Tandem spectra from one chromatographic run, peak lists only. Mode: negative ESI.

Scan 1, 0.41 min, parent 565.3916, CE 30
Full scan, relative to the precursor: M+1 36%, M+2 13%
          mz    Rel. Int.
     565.396          999
     309.155           33

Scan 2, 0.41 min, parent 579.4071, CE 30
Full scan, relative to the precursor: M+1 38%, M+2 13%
          mz    Rel. Int.
     579.411          999
     323.168           28
     565.391            6

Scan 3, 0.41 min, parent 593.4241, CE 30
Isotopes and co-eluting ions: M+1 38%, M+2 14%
          mz    Rel. Int.
     593.426          999
     337.185           14
     309.152            8
     579.411            8

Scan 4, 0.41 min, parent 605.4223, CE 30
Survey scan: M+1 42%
          mz    Rel. Int.
     605.425          999
     593.430           50
     323.168           16
     603.503            6

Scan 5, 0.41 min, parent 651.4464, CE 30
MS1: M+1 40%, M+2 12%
          mz    Rel. Int.
     651.449          999
     605.432           12
     395.206           12
     605.417           10

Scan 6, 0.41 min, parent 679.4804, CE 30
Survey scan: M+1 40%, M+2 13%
          mz    Rel. Int.
     679.483          999
     651.449           16

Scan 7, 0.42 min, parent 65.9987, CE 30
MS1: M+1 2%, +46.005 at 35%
          mz    Rel. Int.
      66.000          999

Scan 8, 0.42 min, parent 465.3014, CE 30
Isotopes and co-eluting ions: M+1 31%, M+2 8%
          mz    Rel. Int.
     465.305          999
      96.960           27

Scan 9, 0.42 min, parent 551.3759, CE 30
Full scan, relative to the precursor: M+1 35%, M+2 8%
          mz    Rel. Int.
     551.378          999
     295.134           33

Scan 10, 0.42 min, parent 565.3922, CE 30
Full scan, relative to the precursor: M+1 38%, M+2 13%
          mz    Rel. Int.
     565.395          999
     309.153           34

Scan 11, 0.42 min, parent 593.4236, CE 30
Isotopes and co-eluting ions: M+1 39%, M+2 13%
          mz    Rel. Int.
     593.426          999
     337.185           14
     309.153            9
     565.395            6

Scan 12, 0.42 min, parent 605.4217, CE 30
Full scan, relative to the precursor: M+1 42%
          mz    Rel. Int.
     605.426          999
     593.424           42
     323.170           16

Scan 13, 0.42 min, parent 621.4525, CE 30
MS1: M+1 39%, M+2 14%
          mz    Rel. Int.
     621.456          999
     337.184           10
     605.426            8

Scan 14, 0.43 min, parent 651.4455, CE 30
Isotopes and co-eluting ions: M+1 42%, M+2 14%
          mz    Rel. Int.
     651.447          999
     621.453           28
     395.208           11

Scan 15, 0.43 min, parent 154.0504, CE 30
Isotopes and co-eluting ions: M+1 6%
          mz    Rel. Int.
      52.021          999

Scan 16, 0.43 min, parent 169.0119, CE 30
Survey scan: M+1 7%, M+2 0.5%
          mz    Rel. Int.
      95.979          999
      97.029          945
      69.034          249

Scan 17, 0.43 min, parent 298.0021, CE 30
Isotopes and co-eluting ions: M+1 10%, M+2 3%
          mz    Rel. Int.
     218.046          999
     159.030           59
      99.006           46
     112.038           38
      65.998           26
      96.960           15
     158.023           12

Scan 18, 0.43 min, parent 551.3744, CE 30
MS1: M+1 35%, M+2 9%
          mz    Rel. Int.
     551.378          999
     295.136           23

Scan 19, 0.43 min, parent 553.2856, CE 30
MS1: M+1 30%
          mz    Rel. Int.
     473.330          999
     551.378           33

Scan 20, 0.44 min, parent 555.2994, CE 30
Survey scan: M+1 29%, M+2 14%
          mz    Rel. Int.
     475.347          999
     473.333           42

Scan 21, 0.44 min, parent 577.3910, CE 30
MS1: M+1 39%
          mz    Rel. Int.
     577.394          999
     475.348           23
     323.166           12
     575.559            7
     295.140            7
     295.129            6

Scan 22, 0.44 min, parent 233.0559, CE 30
          mz    Rel. Int.
      64.019          999
     151.038           44
     123.043           35
      66.000           22
     187.020           16
      96.961           12

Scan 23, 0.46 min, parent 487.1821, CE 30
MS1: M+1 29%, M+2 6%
          mz    Rel. Int.
     112.040          999
     159.056          662
     370.143          365
     138.055          206
     265.119          101
     416.189           84
      65.999           71
     203.045           39
     339.201           39
     249.085           38
     124.040           36
     219.075           23
     272.101           19
     205.097           17

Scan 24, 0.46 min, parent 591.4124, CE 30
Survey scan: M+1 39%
          mz    Rel. Int.
     591.414          999
     309.152            9

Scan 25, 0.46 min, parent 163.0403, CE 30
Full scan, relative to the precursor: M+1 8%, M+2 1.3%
          mz    Rel. Int.
      52.020          999
      91.055          272
      63.010          160
      64.018          107

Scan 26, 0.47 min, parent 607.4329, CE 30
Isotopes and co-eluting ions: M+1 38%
          mz    Rel. Int.
     607.434          999
     323.165            8
     605.500            6

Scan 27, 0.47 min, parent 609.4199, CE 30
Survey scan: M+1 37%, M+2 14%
          mz    Rel. Int.
     609.421          999
     607.441           10
     353.173            8
     325.150            7

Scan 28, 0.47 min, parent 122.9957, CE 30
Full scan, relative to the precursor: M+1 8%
          mz    Rel. Int.
      79.953          999

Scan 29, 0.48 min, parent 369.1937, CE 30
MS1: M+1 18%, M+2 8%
          mz    Rel. Int.
     369.195          999
      96.960           67

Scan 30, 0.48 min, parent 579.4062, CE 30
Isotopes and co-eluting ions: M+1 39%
          mz    Rel. Int.
     579.410          999
     323.169           27

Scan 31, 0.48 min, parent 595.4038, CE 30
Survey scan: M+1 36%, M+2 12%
          mz    Rel. Int.
     595.407          999
     339.163           16
     579.415            7
     593.510            5

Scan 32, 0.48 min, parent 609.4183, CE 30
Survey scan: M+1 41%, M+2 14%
          mz    Rel. Int.
     609.422          999
     353.179            9
     325.147            7
     595.400            6

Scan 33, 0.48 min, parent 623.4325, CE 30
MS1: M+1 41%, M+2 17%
          mz    Rel. Int.
     623.437          999
     609.424           12
     339.159           10

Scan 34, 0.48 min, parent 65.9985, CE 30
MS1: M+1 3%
          mz    Rel. Int.
      66.000          999

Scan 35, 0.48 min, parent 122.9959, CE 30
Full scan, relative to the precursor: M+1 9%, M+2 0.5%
          mz    Rel. Int.
     122.996          999

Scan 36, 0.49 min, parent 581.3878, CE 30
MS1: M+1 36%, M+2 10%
          mz    Rel. Int.
     581.391          999
     325.148           21
     565.391           10

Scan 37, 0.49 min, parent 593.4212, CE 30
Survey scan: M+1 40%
          mz    Rel. Int.
     593.426          999
     581.390           12
     337.179            6

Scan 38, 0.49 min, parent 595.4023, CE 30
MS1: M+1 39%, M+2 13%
          mz    Rel. Int.
     595.407          999
     339.162           18
     593.419            8

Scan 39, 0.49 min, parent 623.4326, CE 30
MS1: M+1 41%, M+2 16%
          mz    Rel. Int.
     623.435          999
     595.410           18
     339.163           14
     621.451            5

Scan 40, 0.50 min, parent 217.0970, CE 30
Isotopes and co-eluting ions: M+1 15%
          mz    Rel. Int.
     143.060          999
     144.045          748
      80.916          680
     156.032          480
     138.061          436
      65.999          409
     118.029          331
      96.958          300
      92.053          216
      79.040          212
      66.032          194
      65.026          192
      64.019          191
     172.935          174

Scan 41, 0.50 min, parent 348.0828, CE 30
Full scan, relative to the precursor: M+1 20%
          mz    Rel. Int.
     227.056          999
     155.036          614
     112.042          319
      42.000          283
     154.027          269
     126.000          244
     222.993          216
      65.998          215
     127.042          190
     250.080          153
     151.028          148
     175.056          128
     266.066          118
     238.074          112

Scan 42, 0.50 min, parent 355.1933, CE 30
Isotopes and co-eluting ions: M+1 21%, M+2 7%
          mz    Rel. Int.
     355.195          999
     183.009           40
     184.019            6

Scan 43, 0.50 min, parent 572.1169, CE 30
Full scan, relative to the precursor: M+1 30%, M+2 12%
          mz    Rel. Int.
      80.965          999
     206.012          811
     159.969          312
      96.009           44
     249.081           21
     142.050           17

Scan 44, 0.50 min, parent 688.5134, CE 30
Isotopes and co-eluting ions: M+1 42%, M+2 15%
          mz    Rel. Int.
     688.517          999
     432.275            6

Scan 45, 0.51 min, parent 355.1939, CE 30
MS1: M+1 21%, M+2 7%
          mz    Rel. Int.
     355.195          999
     183.011           38
     184.020            7

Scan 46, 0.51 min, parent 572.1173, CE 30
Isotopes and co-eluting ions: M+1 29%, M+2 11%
          mz    Rel. Int.
      80.965          999
     206.012          725
     159.970          239
      96.009           60
     142.052           20
     303.097           17
     290.112           11

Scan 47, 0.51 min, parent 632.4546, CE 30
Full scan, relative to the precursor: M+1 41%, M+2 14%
          mz    Rel. Int.
     632.457          999
     348.183           15

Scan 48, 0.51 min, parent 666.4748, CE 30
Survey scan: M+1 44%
          mz    Rel. Int.
     666.479          999
     410.237           13
     632.458           10

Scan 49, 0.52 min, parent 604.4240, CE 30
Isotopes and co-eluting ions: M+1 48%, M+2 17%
          mz    Rel. Int.
     604.429          999
     348.185           38

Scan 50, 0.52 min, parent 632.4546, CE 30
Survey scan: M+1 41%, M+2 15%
          mz    Rel. Int.
     632.459          999
     604.434           19
     348.186           18

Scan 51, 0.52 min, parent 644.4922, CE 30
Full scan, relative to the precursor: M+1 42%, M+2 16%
          mz    Rel. Int.
     644.497          999
     388.253           17

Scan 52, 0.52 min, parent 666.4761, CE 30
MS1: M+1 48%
          mz    Rel. Int.
     666.482          999
     644.498           94
     410.236           11

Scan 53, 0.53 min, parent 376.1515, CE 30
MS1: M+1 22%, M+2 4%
          mz    Rel. Int.
     126.060          999
     161.072           17

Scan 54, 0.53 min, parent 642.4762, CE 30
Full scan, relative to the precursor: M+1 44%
          mz    Rel. Int.
     642.479          999
     388.255            9

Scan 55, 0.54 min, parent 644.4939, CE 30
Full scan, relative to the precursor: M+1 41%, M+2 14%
          mz    Rel. Int.
     644.495          999
     388.254           18
     642.458            6

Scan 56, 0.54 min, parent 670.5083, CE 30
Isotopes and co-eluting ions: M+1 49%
          mz    Rel. Int.
     670.513          999
     644.498           77
     388.252           15

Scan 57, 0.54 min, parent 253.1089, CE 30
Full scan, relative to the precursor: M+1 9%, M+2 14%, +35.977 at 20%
          mz    Rel. Int.
      96.960          999
     151.997          586
     136.043          518
     107.003          426
      57.973          386
     124.995          284
      79.960          227
     126.055          214
      80.012          170
      66.000          155
      57.982          145
     128.059           72
      96.008           62

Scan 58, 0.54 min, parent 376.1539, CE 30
          mz    Rel. Int.
     126.061          999
     161.072           35
     112.041           11

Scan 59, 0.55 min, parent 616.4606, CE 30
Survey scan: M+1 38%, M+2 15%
          mz    Rel. Int.
     616.463          999
     360.222           18
     126.057           15
     388.247            9
     251.105            7
     376.152            5

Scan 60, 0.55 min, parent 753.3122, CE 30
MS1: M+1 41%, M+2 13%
          mz    Rel. Int.
     251.109          999
     126.060          718
     376.153          578

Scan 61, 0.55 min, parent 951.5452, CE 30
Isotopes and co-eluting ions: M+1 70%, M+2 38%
          mz    Rel. Int.
     951.552          999
      57.976            8
     891.531            6
     251.105            5
     376.154            5

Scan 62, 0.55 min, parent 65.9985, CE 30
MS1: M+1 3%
          mz    Rel. Int.
      66.000          999

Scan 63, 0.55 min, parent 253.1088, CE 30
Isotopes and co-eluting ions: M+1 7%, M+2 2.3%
          mz    Rel. Int.
     124.042          999
      65.999          427
      96.958          426
     107.001          384
     124.990          380
      57.976          353
     108.015          321
     126.061          312
     126.055          278
      96.968          122
     180.029           83
      98.026           61

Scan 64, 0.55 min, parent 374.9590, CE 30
          mz    Rel. Int.
     313.152          999
     180.029          650
     134.040          230
     166.015          199
     313.132          156
     115.030          118
      65.998          116
     107.001           68
     124.039           49
      96.959           43
     212.054           32
     160.017           28
     159.023           28
     112.037           23

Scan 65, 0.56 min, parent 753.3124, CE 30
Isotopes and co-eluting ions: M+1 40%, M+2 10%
          mz    Rel. Int.
     251.108          999
     126.060          769
     376.153          639

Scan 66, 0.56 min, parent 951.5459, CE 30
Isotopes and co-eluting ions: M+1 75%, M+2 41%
          mz    Rel. Int.
     951.554          999
     891.531            8
     251.103            6
     541.211            6
     376.151            5

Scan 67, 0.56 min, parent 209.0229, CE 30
          mz    Rel. Int.
      65.999          999
     112.040           67
     122.996           23

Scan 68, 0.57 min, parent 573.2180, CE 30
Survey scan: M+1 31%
          mz    Rel. Int.
     126.056          999
     112.040          298
     251.103          211
      71.014          175
     196.061           69
      65.998           30
     376.153           29
     150.018           26
     124.990           23
     113.042           12
     127.060           11

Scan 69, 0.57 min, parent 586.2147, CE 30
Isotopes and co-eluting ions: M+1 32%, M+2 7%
          mz    Rel. Int.
     112.040          999
     126.056          837
     251.104          260
      65.999           77
     376.151           62
     122.997           16

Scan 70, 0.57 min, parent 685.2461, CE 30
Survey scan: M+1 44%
          mz    Rel. Int.
     126.056          999
     251.103          613
     308.088          405
     376.151          189
     630.449           13

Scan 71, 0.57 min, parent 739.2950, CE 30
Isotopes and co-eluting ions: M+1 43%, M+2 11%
          mz    Rel. Int.
     126.056          999
     251.104          781
     362.136          340
     376.152          294
     237.088          290
     124.990           11

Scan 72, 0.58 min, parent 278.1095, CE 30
          mz    Rel. Int.
     207.113          999
     161.071          955
      82.066          289
     126.056          102
     124.041           99
     133.042           49
      65.998           35
     144.044           34
      96.006           27
     188.079           23
     163.090           21
     186.051           18
     182.069           18
      52.021           17

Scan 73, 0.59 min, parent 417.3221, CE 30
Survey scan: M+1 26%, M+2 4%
          mz    Rel. Int.
      59.014          999

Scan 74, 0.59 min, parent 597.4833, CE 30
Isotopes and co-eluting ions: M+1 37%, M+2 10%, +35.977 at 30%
          mz    Rel. Int.
      61.989          999
     534.493          179
     126.056          140
     537.497          110
     251.100           38
     535.491           20
     255.232           10

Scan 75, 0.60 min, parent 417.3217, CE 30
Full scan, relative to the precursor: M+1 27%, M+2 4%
          mz    Rel. Int.
      59.015          999

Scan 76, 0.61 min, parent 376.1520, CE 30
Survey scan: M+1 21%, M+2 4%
          mz    Rel. Int.
     126.060          999
     161.072           16

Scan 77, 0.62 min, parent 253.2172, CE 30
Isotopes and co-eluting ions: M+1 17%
          mz    Rel. Int.
     253.217          999

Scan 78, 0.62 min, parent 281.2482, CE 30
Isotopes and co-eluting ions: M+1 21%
          mz    Rel. Int.
     281.248          999

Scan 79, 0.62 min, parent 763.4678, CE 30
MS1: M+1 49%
          mz    Rel. Int.
     763.471          999

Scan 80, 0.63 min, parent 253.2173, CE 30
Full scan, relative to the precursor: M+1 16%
          mz    Rel. Int.
     253.218          999

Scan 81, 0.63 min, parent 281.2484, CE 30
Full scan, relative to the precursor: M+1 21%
          mz    Rel. Int.
     281.249          999

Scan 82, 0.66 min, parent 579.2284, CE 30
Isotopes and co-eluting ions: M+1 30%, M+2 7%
          mz    Rel. Int.
     126.056          999
     251.104          323
     376.150           77

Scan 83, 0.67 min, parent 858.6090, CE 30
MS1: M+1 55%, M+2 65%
          mz    Rel. Int.
     784.580          999
     858.621          261
     780.591          201
     327.232          199
     737.537           87
     784.629           51
     796.595           42
     796.628           42
     808.627           39
     739.521           37
     738.529           32
     854.626           31
      61.990           28
     781.581           28

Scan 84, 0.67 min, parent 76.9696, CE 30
          mz    Rel. Int.
      59.969          999
      76.971          491

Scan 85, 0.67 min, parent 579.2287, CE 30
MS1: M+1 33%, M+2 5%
          mz    Rel. Int.
     126.056          999
     251.103          380
     376.148           75

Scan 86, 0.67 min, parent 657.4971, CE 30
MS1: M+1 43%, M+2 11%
          mz    Rel. Int.
     657.499          999
     140.011           11

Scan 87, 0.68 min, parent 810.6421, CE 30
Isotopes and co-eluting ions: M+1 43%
          mz    Rel. Int.
     810.645          999
     750.548          272
     630.583           36
     648.596           25
     648.570           10
     303.232            9
     753.566            9
     119.032            8
     750.628            7
     570.487            6
     355.315            6
     753.531            5
      89.024            5
     301.212            5

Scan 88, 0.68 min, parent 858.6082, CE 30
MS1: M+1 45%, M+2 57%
          mz    Rel. Int.
     784.572          999
     858.605          386
     327.233          248
     780.601          179
     796.620          104
     826.566           67
     737.545           59
     739.503           56
     798.643           43
     781.584           43
     474.341           34
     739.535           34
     738.539           33
     738.564           27

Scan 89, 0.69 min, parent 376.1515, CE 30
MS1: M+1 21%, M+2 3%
          mz    Rel. Int.
     126.056          999
     161.071           13

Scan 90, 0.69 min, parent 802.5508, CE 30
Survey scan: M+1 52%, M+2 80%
          mz    Rel. Int.
     752.555          999
     728.560          142
     750.545          134
     802.554          113
     126.054           62
     784.550           61
     251.104           58
     376.148           57
     303.234           54
     796.627           34
     740.572           25
     279.230           19
     736.542           15
     681.490           14

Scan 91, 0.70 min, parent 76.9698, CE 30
          mz    Rel. Int.
      59.969          999
      76.971          464

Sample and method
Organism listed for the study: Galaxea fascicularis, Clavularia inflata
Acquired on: ABI Sciex 6600 TripleTOF
Study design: Two symbiotic corals, the stony coral Galaxea fascicularis and the soft coral Clavularia inflata, were exposed to acute heat stress (33 °C for 72 h) or kept at 27 °C. Whole holobiont metabolomes were compared to identify lineage-specific thermal responses.
Preparation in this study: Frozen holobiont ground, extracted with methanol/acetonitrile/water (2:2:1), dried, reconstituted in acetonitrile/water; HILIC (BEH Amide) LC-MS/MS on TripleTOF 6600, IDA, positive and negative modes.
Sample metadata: time: 72 h; treatment: control (27 °C); method: HILIC, negative mode; material: whole coral holobiont
Study: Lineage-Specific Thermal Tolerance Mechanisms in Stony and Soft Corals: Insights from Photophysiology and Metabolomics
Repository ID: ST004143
